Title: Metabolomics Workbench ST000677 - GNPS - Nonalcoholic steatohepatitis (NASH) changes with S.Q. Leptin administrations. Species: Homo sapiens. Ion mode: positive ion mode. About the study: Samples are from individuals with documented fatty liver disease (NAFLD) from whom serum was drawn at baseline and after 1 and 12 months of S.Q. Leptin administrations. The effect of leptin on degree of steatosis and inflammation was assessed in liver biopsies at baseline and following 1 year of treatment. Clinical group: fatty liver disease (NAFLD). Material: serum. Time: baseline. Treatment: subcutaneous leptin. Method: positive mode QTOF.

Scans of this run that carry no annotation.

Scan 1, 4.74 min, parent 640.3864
223.0519 = 3
224.0555 = 3
271.2055 = 2
272.2100 = 3
273.2125 = 2
279.1148 = 3
280.1188 = 4
281.1213 = 2
335.1785 = 3
336.1818 = 5
337.1846 = 4
453.1246 = 2
454.1279 = 6
455.1298 = 8
509.1862 = 4
510.1901 = 18
511.1925 = 25
566.2528 = 10
567.2548 = 29
621.3307 = 2
622.3159 = 11
623.3169 = 100

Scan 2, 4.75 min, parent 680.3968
59.0630 = 24
60.0661 = 3
223.0522 = 2
271.2061 = 2
279.1155 = 3
335.1765 = 4
453.1228 = 5
509.1843 = 22
565.2485 = 19
621.3110 = 100
622.3137 = 9
678.1993 = 3

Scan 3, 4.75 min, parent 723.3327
102.1282 = 22
103.1310 = 4
509.1862 = 4
510.1923 = 8
565.2499 = 2
566.2511 = 5
621.3096 = 23
622.3148 = 100

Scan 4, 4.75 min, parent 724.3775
102.1275 = 22
103.0874 = 4
103.1313 = 8
104.0708 = 3
184.0716 = 2
509.1864 = 4
510.1867 = 3
511.1844 = 2
566.2580 = 3
567.2527 = 6
621.3134 = 12
622.3145 = 39
623.3158 = 100
683.2314 = 48

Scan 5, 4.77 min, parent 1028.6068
391.2820 = 2
509.1819 = 4
565.2483 = 7
621.3108 = 100
638.3354 = 35
1028.6174 = 11

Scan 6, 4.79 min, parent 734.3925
114.0927 = 4
509.1857 = 5
565.2493 = 5
621.3103 = 100
734.3937 = 84

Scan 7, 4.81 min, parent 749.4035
87.0566 = 5
129.0526 = 2
129.1023 = 33
184.0729 = 4
621.3112 = 4
622.3091 = 2
643.2932 = 71
689.3768 = 2
708.2469 = 2
749.3992 = 100

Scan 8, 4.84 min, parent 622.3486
215.1412 = 3
216.1461 = 3
223.0523 = 15
224.0556 = 7
271.2048 = 7
272.2091 = 9
279.1145 = 12
280.1187 = 10
335.1778 = 12
336.1809 = 14
397.0595 = 3
398.0663 = 3
433.1565 = 3
434.1591 = 5
453.1216 = 14
454.1253 = 24
509.1842 = 34
510.1884 = 100
565.2463 = 14
566.2518 = 81
605.3157 = 4
620.3290 = 3

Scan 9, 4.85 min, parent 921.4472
301.1410 = 19
643.2912 = 100
921.4427 = 82

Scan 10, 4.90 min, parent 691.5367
184.0726 = 25
301.1404 = 29
413.2663 = 92
691.5388 = 100

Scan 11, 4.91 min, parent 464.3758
74.0970 = 34
88.1113 = 1
127.1435 = 2
149.0261 = 3
265.1357 = 1
301.1514 = 2
341.0139 = 3
343.0188 = 1
387.3255 = 1
417.3154 = 2
419.3233 = 11
423.3129 = 2
429.0924 = 2
429.3424 = 1
431.0931 = 1
446.3602 = 3
447.1245 = 3
447.3149 = 1
447.3391 = 3
447.3553 = 1
447.3904 = 2
464.3760 = 100

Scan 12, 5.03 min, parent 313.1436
59.0664 = 3
91.0538 = 91
100.0386 = 2
121.0254 = 5
149.0226 = 100
161.1295 = 3
171.1007 = 6
205.0860 = 31
239.0697 = 14
253.2340 = 5
296.1897 = 8
296.2278 = 2
313.1461 = 64

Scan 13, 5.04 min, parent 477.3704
59.0625 = 21
83.0878 = 1
86.0699 = 1
88.1108 = 1
149.0202 = 2
198.1240 = 1
301.1350 = 2
356.9685 = 3
413.3129 = 1
415.8778 = 2
417.1438 = 2
417.1671 = 3
445.3835 = 1
460.2899 = 6
477.3756 = 100

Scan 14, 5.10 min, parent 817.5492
163.1115 = 6
219.1740 = 11
346.1693 = 1
364.1819 = 2
470.2276 = 6
526.2800 = 1
526.2920 = 3
576.2714 = 9
632.3366 = 18
688.3990 = 57
697.5340 = 2
744.4594 = 20
800.4937 = 2
800.5295 = 8
817.5502 = 100

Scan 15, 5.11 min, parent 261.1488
98.9749 = 100
99.9757 = 30
99.9813 = 9
116.9819 = 10
140.0007 = 53
140.9955 = 11
141.0056 = 42
158.9982 = 44
159.0343 = 27
160.0020 = 6
160.0359 = 6
200.0608 = 20
244.1589 = 15

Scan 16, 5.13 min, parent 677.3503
124.9994 = 3
184.0727 = 100
185.0765 = 32
186.0765 = 15
617.1778 = 12
659.5437 = 3

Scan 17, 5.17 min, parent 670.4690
119.0843 = 17
129.0517 = 3
135.0771 = 5
239.2395 = 8
373.3435 = 3
385.2963 = 37
501.3595 = 27
517.3409 = 2
519.3668 = 70
533.4910 = 4
635.5051 = 2
653.4255 = 28
653.4581 = 100
670.4659 = 78

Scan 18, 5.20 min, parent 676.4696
124.9986 = 4
184.0725 = 100
185.0755 = 34
658.5361 = 8
674.3928 = 4

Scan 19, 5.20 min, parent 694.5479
253.2511 = 4
407.2454 = 3
414.2629 = 3
448.7845 = 7
474.4703 = 26
475.4780 = 3
492.4746 = 36
579.5336 = 100
628.3925 = 7
635.4348 = 8
654.4138 = 15
664.9855 = 31
675.5502 = 5
692.2711 = 4
692.3049 = 6

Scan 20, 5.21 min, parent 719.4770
163.1117 = 4
184.0727 = 43
185.0803 = 3
203.1451 = 4
219.1731 = 100
228.0355 = 3
301.1354 = 6
441.3028 = 13
496.2774 = 12
496.2973 = 11
616.4116 = 77
617.1700 = 7
646.3848 = 17
660.4360 = 12
681.5558 = 6
682.5751 = 5
697.5164 = 14
698.5443 = 10
702.4531 = 97
702.5015 = 9
717.2121 = 5
717.2802 = 5

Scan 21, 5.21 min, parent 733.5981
184.0726 = 23
675.5444 = 100
733.5975 = 21

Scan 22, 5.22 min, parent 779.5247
184.0722 = 2
514.4584 = 9
638.4513 = 18
697.5247 = 76
779.5317 = 100

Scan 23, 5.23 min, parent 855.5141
304.0153 = 2
304.0336 = 2
576.4981 = 8
576.5282 = 3
577.5021 = 4
577.5222 = 6
578.5090 = 19
638.4437 = 2
692.3818 = 6
692.4097 = 3
697.5109 = 6
697.5500 = 3
736.4149 = 3
773.5280 = 3
795.4923 = 76
797.5714 = 2
797.6123 = 3
838.5348 = 5
838.5692 = 4
855.5263 = 100

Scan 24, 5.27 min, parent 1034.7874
413.2637 = 24
414.2696 = 10
414.2892 = 4
599.5190 = 3
621.3300 = 3
638.4575 = 4
643.2819 = 32
643.3094 = 3
644.2919 = 49
697.5289 = 100
697.5859 = 3
698.4939 = 5
698.5255 = 11
1004.5712 = 5
1034.7955 = 96

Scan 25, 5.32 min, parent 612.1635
207.0328 = 13
223.0643 = 32
225.0470 = 2
266.9977 = 9
281.0520 = 96
297.0829 = 66
299.0602 = 11
355.0708 = 99
371.0884 = 3
371.1017 = 5
373.0809 = 9
415.0539 = 2
595.1367 = 30
612.1637 = 100

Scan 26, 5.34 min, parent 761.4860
184.0731 = 22
185.0761 = 5
219.1724 = 8
472.7827 = 2
540.4751 = 3
632.3279 = 4
664.4659 = 5
688.3873 = 3
702.5602 = 14
703.5640 = 100
723.5225 = 6
723.5502 = 9
731.5247 = 8
744.4495 = 3

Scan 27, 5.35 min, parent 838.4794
184.0740 = 7
223.0620 = 1
577.5208 = 1
649.5329 = 2
655.6117 = 1
664.4738 = 2
723.5171 = 2
723.5417 = 6
724.5452 = 3
724.5821 = 2
778.4704 = 5
778.5061 = 2
779.4693 = 1
779.5595 = 6
780.5103 = 4
780.5519 = 40
780.5845 = 6
780.6105 = 2
803.2015 = 2
838.4839 = 100

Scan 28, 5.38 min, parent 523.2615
107.0496 = 6
131.0452 = 1
131.0877 = 5
141.0678 = 1
144.0471 = 1
144.0581 = 1
145.0695 = 1
159.0231 = 8
159.0789 = 25
184.0767 = 1
215.0836 = 7
245.1834 = 1
253.1242 = 7
523.2595 = 100

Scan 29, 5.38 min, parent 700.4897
146.9823 = 2
184.0696 = 3
495.4611 = 1
516.4866 = 2
517.4225 = 5
638.4908 = 1
641.3909 = 1
641.4193 = 11
641.4597 = 1
641.4973 = 2
655.4324 = 2
659.2908 = 1
665.4952 = 1
698.3189 = 1
698.5707 = 1
700.4948 = 100

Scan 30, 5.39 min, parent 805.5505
413.2612 = 2
414.2717 = 3
415.2676 = 2
540.4787 = 8
664.4661 = 17
723.5435 = 76
724.5377 = 2
746.4772 = 2
788.4993 = 2
805.5422 = 100

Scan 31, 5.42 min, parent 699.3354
119.0844 = 22
120.0884 = 6
146.9801 = 4
301.1386 = 3
385.2927 = 6
386.2949 = 6
421.3054 = 4
421.3221 = 4
421.3386 = 4
494.4905 = 4
516.4695 = 41
516.5167 = 3
519.3790 = 6
520.3770 = 10
601.5143 = 5
639.1636 = 4
639.4763 = 4
640.4686 = 100
653.4327 = 6
653.4700 = 5
654.4421 = 70
697.2803 = 2

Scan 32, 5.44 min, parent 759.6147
184.0718 = 26
701.5577 = 100

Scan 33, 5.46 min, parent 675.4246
124.9997 = 1
184.0729 = 42
657.5286 = 1
675.4247 = 100

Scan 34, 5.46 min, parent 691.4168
184.0726 = 6
185.0756 = 2
301.1421 = 29
413.2675 = 100
691.4088 = 73

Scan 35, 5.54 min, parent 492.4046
60.0828 = 3
101.1080 = 4
102.1280 = 96
149.0205 = 9
369.0098 = 3
391.2849 = 5
411.1024 = 4
419.2351 = 2
447.3503 = 5
475.2912 = 2
492.4111 = 100

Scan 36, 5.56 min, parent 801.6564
184.0717 = 13
219.1735 = 100
617.4622 = 2
618.4573 = 14
742.4517 = 20
743.5326 = 2
743.5670 = 3
784.5278 = 17
801.6466 = 55

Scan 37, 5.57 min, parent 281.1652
121.0281 = 4
122.0313 = 4
123.0309 = 3
149.0222 = 59
150.0263 = 81
151.0273 = 100
198.1336 = 2
205.0849 = 4
206.0918 = 8
207.0900 = 17
281.1634 = 26

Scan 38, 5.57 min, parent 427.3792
59.0611 = 2
71.0817 = 5
72.0857 = 2
81.0718 = 2
105.0271 = 4
121.1001 = 11
139.1080 = 13
149.0239 = 4
165.0909 = 2
185.1157 = 93
203.1362 = 5
297.2440 = 12
315.2526 = 21
341.1341 = 4
377.3230 = 5
410.4164 = 18
427.3749 = 100

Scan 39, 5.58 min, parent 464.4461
57.0712 = 6
73.0808 = 9
74.0966 = 76
141.1600 = 4
149.0224 = 22
161.1298 = 8
165.0410 = 15
165.0902 = 23
252.2791 = 11
264.2692 = 22
264.2840 = 20
289.1782 = 28
339.3474 = 14
343.0201 = 19
383.3662 = 3
417.3182 = 15
429.3408 = 3
429.3723 = 100
431.3912 = 29
447.3366 = 82
447.3708 = 90
464.4398 = 53

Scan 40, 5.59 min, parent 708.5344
86.0976 = 1
88.1114 = 6
184.0767 = 2
280.2714 = 1
429.2414 = 2
430.2347 = 1
430.2479 = 1
488.4720 = 2
488.4899 = 2
506.4847 = 6
506.5152 = 1
525.4976 = 3
525.5220 = 1
593.5142 = 1
621.3505 = 2
649.3292 = 1
649.4764 = 3
668.4248 = 1
668.4434 = 1
678.9990 = 10
679.0525 = 1
708.5353 = 100

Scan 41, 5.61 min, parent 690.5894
124.9994 = 2
184.0730 = 100
185.0761 = 25
672.5513 = 6
688.3625 = 2

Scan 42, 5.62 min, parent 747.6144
184.0731 = 42
689.5585 = 100
729.5796 = 3

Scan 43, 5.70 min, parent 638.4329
88.1123 = 5
223.0506 = 3
271.2065 = 3
279.1151 = 4
335.1766 = 4
453.1163 = 2
453.1348 = 2
509.1869 = 20
565.2443 = 16
603.5085 = 2
621.3097 = 100
638.4370 = 24

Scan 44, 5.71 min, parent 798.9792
149.0240 = 19
184.0724 = 100
261.1458 = 5
279.1608 = 12
391.2863 = 77
392.2903 = 6
502.3315 = 6
593.4677 = 7
737.5602 = 6
739.4838 = 10
745.5989 = 8

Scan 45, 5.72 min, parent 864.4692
184.0689 = 7
184.0803 = 3
587.5457 = 5
604.5403 = 5
753.5088 = 3
753.5611 = 2
781.5831 = 6
804.4843 = 6
804.5350 = 8
805.5424 = 6
805.5671 = 3
806.5405 = 100
806.6002 = 20
822.4976 = 4
847.4944 = 4

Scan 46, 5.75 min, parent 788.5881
184.0715 = 13
730.5396 = 100
788.5946 = 45

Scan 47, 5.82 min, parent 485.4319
59.0631 = 34
219.0637 = 4
256.2739 = 4
450.4046 = 4
467.3629 = 18
468.4401 = 8
485.4343 = 100

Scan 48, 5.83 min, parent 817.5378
179.1074 = 2
184.0725 = 7
185.0758 = 1
219.1731 = 13
364.1870 = 1
470.2337 = 2
688.3882 = 2
688.4172 = 2
730.5411 = 7
744.4293 = 1
744.4639 = 3
758.5632 = 8
759.5632 = 56
800.5221 = 1
800.5543 = 2
817.5495 = 100

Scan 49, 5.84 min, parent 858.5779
59.0624 = 2
178.1174 = 1
184.0717 = 5
544.3434 = 6
725.5631 = 2
726.5374 = 1
756.5605 = 3
757.5511 = 14
757.6223 = 2
758.5650 = 3
766.5742 = 2
766.6108 = 1
776.5295 = 2
778.5452 = 2
779.5164 = 1
800.5860 = 20
800.6283 = 1
814.5706 = 2
823.5723 = 1
836.5030 = 1
855.8432 = 2
858.5790 = 100

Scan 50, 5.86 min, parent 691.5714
184.0726 = 30
185.0746 = 1
301.1406 = 6
413.2661 = 14
413.2958 = 1
607.3452 = 1
691.5720 = 100

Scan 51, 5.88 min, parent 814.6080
184.0724 = 11
756.5552 = 100
814.6089 = 30

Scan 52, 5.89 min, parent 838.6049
184.0737 = 10
780.5573 = 100
838.6089 = 25

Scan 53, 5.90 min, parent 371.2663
57.0801 = 2
59.0493 = 2
86.0948 = 4
104.1069 = 3
111.0486 = 4
118.9200 = 2
129.0570 = 5
135.1149 = 2
162.9447 = 23
184.0744 = 6
222.0240 = 14
239.1418 = 7
264.2660 = 3
264.2783 = 12
268.2673 = 6
362.2607 = 44
371.2677 = 100

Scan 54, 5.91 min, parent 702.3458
184.0731 = 100
185.0756 = 10
282.2754 = 5
371.1025 = 9

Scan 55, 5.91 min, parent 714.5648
184.0727 = 27
542.4880 = 14
573.4894 = 56
666.4852 = 25
667.4755 = 2
703.5781 = 100
704.5828 = 8

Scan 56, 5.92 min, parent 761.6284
184.0732 = 22
703.5775 = 100
761.6266 = 22

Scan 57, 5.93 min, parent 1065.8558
184.0726 = 9
666.4890 = 3
703.5745 = 100
704.5756 = 6
725.5580 = 53
1065.8446 = 39

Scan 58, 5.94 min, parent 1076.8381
542.4841 = 3
666.4909 = 15
725.5560 = 100
726.5591 = 7
1076.8369 = 58

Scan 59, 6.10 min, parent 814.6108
184.0732 = 13
756.5548 = 100
814.6036 = 34

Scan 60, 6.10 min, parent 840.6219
184.0735 = 10
782.5724 = 100
840.6224 = 26

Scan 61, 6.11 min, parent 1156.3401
692.4828 = 3
693.4973 = 3
719.4386 = 5
725.5444 = 7
725.5712 = 8
726.5594 = 4
726.5822 = 4
727.5793 = 3
728.5513 = 4
745.4868 = 3
745.4984 = 2
751.5772 = 34
752.5609 = 10
752.6007 = 9
778.5303 = 20
779.5200 = 4
779.5483 = 2
802.5389 = 3
804.5547 = 30
805.5467 = 8
805.5767 = 4
1156.3358 = 100

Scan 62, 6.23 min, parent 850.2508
184.0730 = 2
207.0316 = 1
221.0879 = 1
223.0621 = 2
266.9992 = 2
281.0512 = 7
297.0847 = 3
341.0217 = 6
355.0721 = 30
371.1021 = 25
415.0309 = 1
429.0873 = 12
445.1223 = 16
463.1297 = 1
503.1074 = 5
519.1420 = 3
577.1349 = 1
593.1434 = 1
732.5569 = 2
815.2181 = 11
828.5633 = 1
850.2521 = 100

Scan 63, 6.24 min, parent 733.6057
124.9996 = 4
184.0730 = 100
185.0761 = 32
731.2209 = 9
